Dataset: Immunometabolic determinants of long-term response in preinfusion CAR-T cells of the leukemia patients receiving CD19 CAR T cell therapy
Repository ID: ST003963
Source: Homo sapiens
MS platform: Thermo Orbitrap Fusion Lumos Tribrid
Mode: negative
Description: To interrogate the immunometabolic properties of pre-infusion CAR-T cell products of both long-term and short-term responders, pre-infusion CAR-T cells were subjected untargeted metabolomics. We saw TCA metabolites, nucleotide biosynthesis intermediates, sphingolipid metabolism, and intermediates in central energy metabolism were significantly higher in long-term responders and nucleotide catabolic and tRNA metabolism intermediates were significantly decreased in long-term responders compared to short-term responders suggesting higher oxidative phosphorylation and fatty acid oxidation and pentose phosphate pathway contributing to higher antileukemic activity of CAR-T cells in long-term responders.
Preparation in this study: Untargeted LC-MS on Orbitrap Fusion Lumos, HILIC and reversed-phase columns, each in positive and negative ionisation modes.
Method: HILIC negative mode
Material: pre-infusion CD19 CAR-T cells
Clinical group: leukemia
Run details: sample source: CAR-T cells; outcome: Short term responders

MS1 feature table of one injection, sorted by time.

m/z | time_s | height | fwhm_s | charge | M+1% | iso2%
233.1545 | 52 | 2.8e5 | 4 | 1 | 17 | -
311.9745 | 52 | 5.3e4 | 3 | - | - | -
583.1872 | 52 | 4.5e4 | 4 | - | - | -
655.4226 | 52 | 3.8e4 | 5 | - | - | -
201.9866 | 53 | 3.6e4 | 3 | - | - | -
133.0506 | 53 | 3.5e4 | 48 | - | - | -
369.0508 | 53 | 1.7e5 | 2 | - | - | -
91.0221 | 53 | 1.6e5 | 3 | - | - | -
297.0470 | 53 | 1.5e5 | 3 | - | - | -
373.0452 | 53 | 7.0e4 | 3 | - | - | -
329.0468 | 53 | 5.2e4 | 2 | - | - | -
93.0014 | 53 | 4.8e4 | 3 | - | - | -
656.1443 | 53 | 3.2e4 | 2 | - | - | -
94.9807 | 54 | 2.8e5 | 7 | - | - | -
289.9989 | 54 | 2.5e5 | 245 | - | - | -
91.0301 | 54 | 1.9e5 | 5 | - | - | -
136.8917 | 54 | 1.7e5 | 3 | - | - | -
215.0145 | 54 | 1.0e5 | 53 | - | - | -
265.0747 | 54 | 9.9e4 | 51 | - | - | -
245.9836 | 54 | 8.7e4 | 54 | - | - | -
267.0904 | 54 | 8.0e4 | 37 | - | - | -
185.1184 | 54 | 8.0e4 | 53 | - | - | -
135.8948 | 54 | 5.9e4 | 3 | - | - | -
104.0255 | 54 | 5.7e4 | 3 | - | - | -
395.2440 | 54 | 5.7e4 | 3 | - | - | -
217.0117 | 54 | 5.1e4 | 12 | - | - | -
211.1339 | 54 | 5.0e4 | 3 | - | - | -
653.1696 | 54 | 4.5e4 | 3 | - | - | -
235.1209 | 54 | 4.3e4 | 7 | - | - | -
222.1575 | 54 | 3.7e4 | 5 | - | - | -
71.9985 | 54 | 3.1e4 | 53 | - | - | -
255.1969 | 54 | 3.0e4 | 16 | - | - | -
672.2726 | 54 | 3.0e4 | 5 | - | - | -
240.0592 | 54 | 3.0e5 | 2 | - | - | -
154.9474 | 54 | 2.6e5 | 3 | - | - | -
224.0279 | 54 | 2.4e5 | 2 | - | - | -
241.0563 | 54 | 2.2e5 | 2 | - | - | -
225.0251 | 54 | 2.1e5 | 2 | - | - | -
301.1660 | 54 | 1.4e5 | 2 | - | - | -
173.9576 | 54 | 1.1e5 | 4 | - | - | -
208.0975 | 54 | 9.0e4 | 5 | - | - | -
371.0657 | 54 | 8.9e4 | 2 | - | - | -
254.9611 | 54 | 7.5e4 | 3 | - | - | -
174.9548 | 54 | 7.4e4 | 4 | - | - | -
197.0935 | 54 | 6.2e4 | 3 | - | - | -
299.0261 | 54 | 5.5e4 | 3 | - | - | -
158.8710 | 54 | 5.1e4 | 9 | - | - | -
162.9826 | 54 | 3.6e4 | 8 | - | - | -
295.0851 | 54 | 2.8e4 | 31 | - | - | -
232.9791 | 55 | 1.0e5 | 3 | - | - | -
214.8320 | 55 | 3.1e4 | 5 | - | - | -
201.0772 | 55 | 3.0e4 | 53 | - | - | -
229.1440 | 55 | 2.8e4 | 40 | - | - | -
363.3271 | 55 | 2.6e5 | 3 | - | - | -
261.1261 | 55 | 2.5e5 | 5 | - | - | -
361.3114 | 55 | 2.5e5 | 4 | - | - | -
393.3739 | 55 | 2.4e5 | 5 | 1 | 25 | -
385.3114 | 55 | 2.3e5 | 3 | 1 | 29 | -
391.3584 | 55 | 1.4e5 | 5 | - | - | -
389.3419 | 55 | 1.2e5 | 4 | - | - | -
526.2605 | 55 | 1.1e5 | 2 | - | - | -
353.2159 | 55 | 7.9e4 | 4 | - | - | -
103.9568 | 55 | 7.3e4 | 11 | - | - | -
183.0045 | 55 | 7.2e4 | 10 | - | - | -
243.1792 | 55 | 6.4e4 | 3 | - | - | -
415.3067 | 55 | 6.2e4 | 4 | - | - | -
194.0828 | 55 | 4.8e4 | 2 | - | - | -
159.1026 | 55 | 4.0e4 | 52 | - | - | -
401.1215 | 55 | 3.8e4 | 7 | - | - | -
180.0341 | 55 | 3.2e4 | 5 | - | - | -
357.2800 | 56 | 2.9e5 | 3 | - | - | -
359.2958 | 56 | 2.6e5 | 4 | 1 | 30 | -
165.0193 | 56 | 1.8e5 | 11 | - | - | -
201.6806 | 56 | 1.6e5 | 6 | - | - | -
355.2645 | 56 | 8.0e4 | 3 | - | - | -
499.2321 | 56 | 6.3e4 | 5 | - | - | -
428.3381 | 57 | 1.2e5 | 3 | - | - | -
213.0147 | 57 | 9.6e4 | 6 | - | - | -
403.3065 | 57 | 7.3e4 | 4 | - | - | -
114.9899 | 57 | 4.9e4 | 59 | - | - | -
669.1646 | 57 | 4.5e4 | 4 | - | - | -
81.2961 | 57 | 3.6e4 | 4 | - | - | -
201.3517 | 57 | 3.1e5 | 2 | - | - | -
202.8098 | 57 | 2.8e5 | 2 | - | - | -
201.0715 | 57 | 2.5e5 | 3 | 1 | 16 | -
246.1128 | 57 | 2.5e5 | 4 | - | - | -
89.8137 | 57 | 2.3e5 | 3 | - | - | -
178.2941 | 57 | 1.9e5 | 2 | - | - | -
295.2641 | 57 | 1.8e5 | 3 | - | - | -
205.2046 | 57 | 1.5e5 | 3 | - | - | -
178.2906 | 57 | 1.5e5 | 6 | - | - | -
289.0870 | 57 | 1.5e5 | 3 | - | - | -
400.3069 | 57 | 1.3e5 | 5 | - | - | -
199.0238 | 57 | 1.3e5 | 5 | - | - | -
261.6279 | 57 | 1.3e5 | 5 | - | - | -
372.2756 | 57 | 1.2e5 | 4 | - | - | -
199.0081 | 57 | 1.2e5 | 6 | - | - | -
257.9469 | 57 | 1.2e5 | 5 | - | - | -
197.0278 | 57 | 1.1e5 | 2 | - | - | -
133.0022 | 57 | 1.0e5 | 3 | - | - | -
